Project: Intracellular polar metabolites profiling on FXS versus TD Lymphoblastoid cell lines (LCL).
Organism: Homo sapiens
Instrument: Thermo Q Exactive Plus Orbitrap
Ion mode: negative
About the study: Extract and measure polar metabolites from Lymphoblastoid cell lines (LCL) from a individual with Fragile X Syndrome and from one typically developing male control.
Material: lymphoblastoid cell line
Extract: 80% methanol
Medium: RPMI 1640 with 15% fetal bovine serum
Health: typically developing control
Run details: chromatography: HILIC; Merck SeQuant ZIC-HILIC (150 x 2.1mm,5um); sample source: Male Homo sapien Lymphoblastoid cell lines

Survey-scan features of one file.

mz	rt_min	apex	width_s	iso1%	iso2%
180.957	6.22	9.5e4	39	-	-
146.081	6.22	7.2e4	16	-	-
122.966	6.22	6.2e4	49	-	-
246.930	6.22	5.2e4	26	-	-
228.018	6.22	5.0e4	14	-	-
125.023	6.22	4.4e4	29	-	-
154.946	6.22	4.2e4	12	-	-
162.959	6.24	1.9e5	51	-	-
173.046	6.27	2.8e5	15	-	-
146.071	6.27	2.2e5	25	-	-
174.077	6.27	1.3e5	9	-	-
200.057	6.27	1.3e5	13	-	-
174.066	6.27	1.2e5	7	-	-
159.030	6.27	1.2e5	12	-	-
147.030	6.27	1.1e5	13	-	-
215.092	6.27	1.1e5	40	-	-
193.072	6.27	1.0e5	7	-	-
169.051	6.27	9.7e4	7	-	-
142.040	6.27	9.3e4	12	-	-
255.100	6.27	9.2e4	7	-	-
89.013	6.27	9.0e4	6	-	-
155.035	6.27	8.7e4	6	-	-
149.054	6.27	8.4e4	13	-	-
215.056	6.27	7.9e4	20	-	-
188.093	6.27	7.9e4	6	-	-
148.062	6.27	7.8e4	7	-	-
118.003	6.27	7.4e4	7	-	-
176.082	6.27	7.2e4	40	-	-
218.068	6.27	7.0e4	7	-	-
149.035	6.27	6.6e4	7	-	-
168.041	6.27	6.6e4	12	-	-
94.040	6.27	6.4e4	29	-	-
257.116	6.27	6.3e4	6	-	-
170.046	6.27	5.9e4	6	-	-
214.021	6.27	5.3e4	12	-	-
144.019	6.27	5.3e4	7	-	-
117.045	6.27	5.2e4	13	-	-
197.082	6.27	5.2e4	6	-	-
226.109	6.27	4.8e4	7	-	-
282.111	6.27	4.7e4	9	-	-
182.056	6.27	4.6e4	9	-	-
115.029	6.27	4.4e4	6	-	-
156.942	6.27	4.3e4	36	-	-
138.066	6.29	1.9e5	35	-	-
117.020	6.29	1.5e5	7	-	-
135.067	6.29	1.1e5	9	-	-
100.003	6.29	7.9e4	126	-	-
218.104	6.29	6.0e4	13	-	-
176.057	6.29	5.8e4	6	-	-
173.117	6.29	5.3e4	61	-	-
89.020	6.29	4.7e4	25	-	-
323.031	6.29	4.7e4	11	-	-
152.022	6.29	4.4e4	9	-	-
143.915	6.29	4.4e4	44	-	-
248.924	6.29	4.2e4	15	-	-
115.039	6.32	2.6e5	118	-	-
152.028	6.32	1.2e5	16	-	-
206.046	6.32	7.8e4	81	-	-
140.964	6.32	6.2e4	38	-	-
167.107	6.32	5.1e4	65	-	-
172.105	6.32	4.2e4	22	-	-
97.028	6.37	5.8e4	103	-	-
129.018	6.37	5.2e4	56	-	-
184.967	6.37	4.6e4	26	-	-
116.927	6.39	1.9e5	88	-	-
115.014	6.39	8.1e4	23	-	-
84.019	6.39	7.6e4	15	-	-
141.029	6.39	5.5e4	32	-	-
105.935	6.41	7.3e4	74	-	-
146.054	6.44	1.6e5	17	-	-
214.073	6.44	1.5e5	16	-	-
76.003	6.44	1.3e5	16	-	-
162.078	6.44	1.2e5	24	-	-
147.030	6.44	1.2e5	9	-	-
155.035	6.44	1.2e5	9	-	-
159.030	6.44	1.1e5	16	-	-
178.061	6.44	1.0e5	19	-	-
167.057	6.44	9.9e4	177	-	-
199.062	6.44	9.7e4	6	-	-
199.073	6.44	9.0e4	42	-	-
97.003	6.44	8.2e4	17	-	-
158.035	6.44	7.8e4	17	-	-
143.035	6.44	7.8e4	12	-	-
104.024	6.44	7.4e4	22	-	-
78.958	6.44	7.4e4	65	-	-
176.057	6.44	7.0e4	17	-	-
185.046	6.44	7.0e4	37	-	-
173.056	6.44	6.9e4	19	-	-
217.072	6.44	6.5e4	48	-	-
182.046	6.44	6.5e4	14	-	-
188.093	6.44	5.9e4	19	-	-
155.045	6.44	5.7e4	64	-	-
214.970	6.44	5.7e4	13	-	-
168.040	6.44	5.5e4	9	-	-
219.088	6.44	5.3e4	6	-	-
108.032	6.44	5.1e4	14	-	-
96.044	6.44	4.8e4	6	-	-
227.068	6.44	4.4e4	10	-	-
183.138	6.44	4.4e4	36	-	-
220.083	6.44	4.3e4	6	-	-
